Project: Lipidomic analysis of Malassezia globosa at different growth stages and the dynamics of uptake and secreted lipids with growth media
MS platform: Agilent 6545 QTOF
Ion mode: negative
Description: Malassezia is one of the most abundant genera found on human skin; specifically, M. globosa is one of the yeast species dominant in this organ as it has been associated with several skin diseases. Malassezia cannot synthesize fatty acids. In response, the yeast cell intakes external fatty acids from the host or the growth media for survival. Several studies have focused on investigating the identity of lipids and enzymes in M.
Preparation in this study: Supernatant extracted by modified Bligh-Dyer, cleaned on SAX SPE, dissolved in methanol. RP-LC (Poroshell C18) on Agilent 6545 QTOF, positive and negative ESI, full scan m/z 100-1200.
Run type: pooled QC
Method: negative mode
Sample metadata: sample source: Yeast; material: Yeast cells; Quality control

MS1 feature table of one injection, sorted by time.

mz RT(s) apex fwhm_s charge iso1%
246.026 931 1.4e3 18 - -
429.305 931 1.2e3 9 - -
159.021 932 1.2e3 7 - -
245.029 932 1.0e3 8 - -
335.013 933 1.3e3 3 - -
160.008 934 1.1e3 4 - -
201.056 936 1.3e3 2 - -
220.027 936 1.2e3 5 - -
132.868 936 1.5e3 6 - -
877.145 936 1.2e3 5 1 67
875.147 937 1.6e3 6 - -
876.148 937 1.6e3 5 - -
168.837 937 1.2e3 1 - -
176.005 937 1.1e3 2 - -
165.041 939 2.9e3 5 1 17
223.029 940 2.5e3 6 - -
234.026 940 1.7e3 4 - -
1269.295 940 1.1e3 5 1 107
1240.286 941 1.6e3 4 - -
313.079 941 2.6e3 5 - -
128.998 942 1.4e3 4 - -
113.003 944 2.5e3 5 - -
1083.276 945 1.6e3 4 1 104
1152.270 945 2.7e3 5 - -
1197.275 945 1.1e3 5 1 50
1127.268 945 1.0e3 5 1 92
1180.280 946 1.2e3 4 - -
1181.277 946 2.3e3 5 1 83
1199.277 946 1.3e3 5 - -
1198.274 947 1.1e3 5 - -
247.023 948 1.3e3 2 - -
201.022 949 1.8e3 7 - -
532.320 949 1.3e3 8 - -
156.014 950 1.7e3 6 - -
128.999 950 1.4e3 12 - -
558.332 951 1.2e3 15 - -
501.307 951 1.1e3 11 - -
161.004 951 1.2e3 5 - -
657.395 952 2.1e3 8 1 67
1107.277 954 1.4e3 5 1 68
207.010 955 1.4e3 2 - -
235.022 955 1.7e3 2 - -
149.004 956 1.6e3 8 - -
337.206 956 1.5e3 3 - -
246.026 956 1.6e3 4 - -
125.899 957 1.3e3 3 - -
201.056 957 1.4e3 1 - -
175.873 960 1.1e3 12 - -
189.022 962 1.3e3 6 - -
128.999 963 1.3e3 5 - -
201.055 963 1.3e3 5 - -
186.957 964 1.2e3 3 - -
119.025 964 1.0e3 15 - -
231.012 964 1.2e3 2 - -
247.062 965 1.5e3 9 - -
626.550 965 1.0e3 4 - -
220.028 966 1.3e3 2 - -
160.009 966 1.0e3 7 - -
192.015 968 1.0e3 10 - -
104.997 968 2.5e3 13 - -
132.868 968 1.5e3 6 - -
246.027 968 1.1e3 17 - -
128.998 969 1.9e3 3 - -
462.314 970 1.0e3 13 - -
265.149 970 1.0e3 10 - -
219.049 970 1.7e3 6 - -
191.016 972 1.9e3 10 - -
248.025 972 1.6e3 7 - -
125.900 972 1.2e3 4 - -
613.522 973 1.3e3 4 - -
206.014 974 1.2e3 3 - -
559.330 975 1.6e3 13 - -
335.012 976 1.2e3 3 - -
145.049 976 1.1e3 2 - -
1218.135 977 1.0e3 8 - -
234.026 977 1.4e3 4 - -
174.024 979 1.6e3 3 - -
513.329 979 1.6e3 17 - -
159.021 979 1.1e3 7 - -
1217.135 979 1.1e3 4 - -
1063.252 980 1.4e3 6 - -
1065.252 980 1.2e3 6 - -
200.060 980 1.1e3 2 - -
247.025 980 1.7e3 10 - -
415.320 981 1.1e3 6 - -
230.015 982 1.1e3 13 - -
1064.253 982 1.7e3 4 - -
206.015 983 1.4e3 8 - -
177.018 983 1.1e3 3 - -
233.030 984 1.2e3 2 - -
218.052 985 1.1e3 2 - -
200.059 985 1.1e3 6 - -
532.321 985 1.4e3 15 - -
104.001 985 1.3e3 5 - -
146.012 987 2.1e3 12 - -
461.330 987 1.2e3 4 - -
415.322 988 1.3e3 1 - -
313.079 988 1.2e3 2 - -
219.029 988 1.2e3 11 - -
746.615 989 1.5e3 40 - -
246.065 990 1.1e3 12 - -
607.460 990 1.0e3 9 1 44
232.012 990 2.1e3 12 - -
452.295 990 1.2e3 3 - -
339.201 990 3.1e3 13 - -
565.381 990 1.0e3 12 - -
202.997 991 2.7e3 1 - -
204.996 991 2.6e3 3 - -
202.001 991 2.5e3 2 - -
429.286 991 1.3e3 6 - -
1175.779 991 1.2e3 10 - -
1217.137 992 2.7e3 7 1 121
445.319 992 1.0e3 8 - -
415.319 992 1.2e3 6 - -
729.618 992 2.2e3 10 1 50
246.025 992 1.6e3 2 - -
501.308 992 1.1e3 4 - -
1055.048 993 1.8e3 5 1 100
1058.045 993 1.5e3 4 1 62
265.149 993 1.3e3 5 - -
156.013 993 1.5e3 9 - -
118.997 993 1.2e3 2 - -
263.035 993 1.0e3 3 - -
877.126 994 1.1e3 7 - -
116.025 994 1.1e3 3 - -
949.166 995 1.1e3 7 1 86
163.003 995 1.5e3 3 - -
529.323 995 1.3e3 21 - -
143.901 996 2.8e3 10 - -
235.023 996 1.6e3 5 - -
805.985 996 1.0e3 2 - -
418.326 996 1.1e3 12 - -
134.894 998 1.1e3 14 - -
220.027 998 1.1e3 12 - -
755.516 998 1.6e3 6 - -
182.988 998 1.0e3 3 - -
726.504 999 3.1e3 5 - -
656.518 999 1.1e3 6 - -
125.899 999 1.1e3 6 - -
102.005 999 1.0e3 6 - -
1343.313 1000 1.5e3 4 1 91
490.317 1000 1.1e3 3 1 30
1266.301 1000 1.1e3 4 1 57
1314.302 1001 1.6e3 5 - -
1320.301 1001 1.3e3 5 1 52
1248.311 1001 1.0e3 4 1 96
149.008 1001 2.3e3 4 - -
129.001 1001 1.1e3 3 - -
1290.302 1002 1.0e3 4 - -
1273.310 1002 1.5e3 4 1 88
1361.307 1002 1.2e3 4 - -
1247.310 1003 1.0e3 5 - -
116.025 1003 1.0e3 16 - -
145.050 1004 1.3e3 2 - -
174.024 1004 1.3e3 6 - -
462.314 1005 1.4e3 8 - -
218.032 1005 1.6e3 7 - -
132.868 1005 1.4e3 6 - -
235.023 1006 1.2e3 17 - -
490.319 1006 1.0e3 7 - -
487.353 1007 1.3e3 2 - -
1159.165 1007 1.2e3 4 - -
102.005 1007 1.1e3 9 - -
247.025 1007 1.3e3 8 - -
219.029 1008 1.6e3 2 - -
1158.169 1008 1.6e3 5 - -
248.025 1009 1.7e3 15 - -
1161.164 1009 1.1e3 4 - -
159.019 1009 1.1e3 3 - -
170.833 1009 1.5e3 4 - -
193.011 1010 1.1e3 17 - -
112.007 1011 1.7e3 3 - -
1201.289 1011 1.2e3 5 - -
1232.283 1011 2.3e3 5 1 49
1157.297 1012 1.9e3 5 1 109
1255.298 1012 1.8e3 5 - -
1256.297 1012 2.3e3 4 1 90
1202.287 1012 1.2e3 5 1 80
461.331 1012 1.1e3 11 1 44
1271.294 1012 1.1e3 6 - -
1254.300 1012 1.1e3 5 - -
1272.293 1012 1.5e3 4 1 78
1215.286 1012 1.2e3 5 1 91
1226.288 1013 2.5e3 5 - -
1159.297 1013 2.0e3 4 1 58
147.009 1014 2.2e3 21 - -
1213.289 1014 1.2e3 6 - -
116.928 1015 1.4e3 17 - -
182.989 1016 1.3e3 2 - -
201.055 1016 1.1e3 4 - -
1197.238 1016 1.1e3 6 1 102
113.003 1017 2.1e3 2 - -
133.009 1019 2.6e3 7 - -
429.304 1019 1.4e3 46 - -
415.322 1020 1.2e3 16 - -
105.017 1021 1.4e3 2 - -
156.014 1022 1.4e3 16 - -
247.061 1022 1.8e3 5 - -
129.004 1023 1.3e3 3 - -
161.005 1023 1.0e3 5 - -
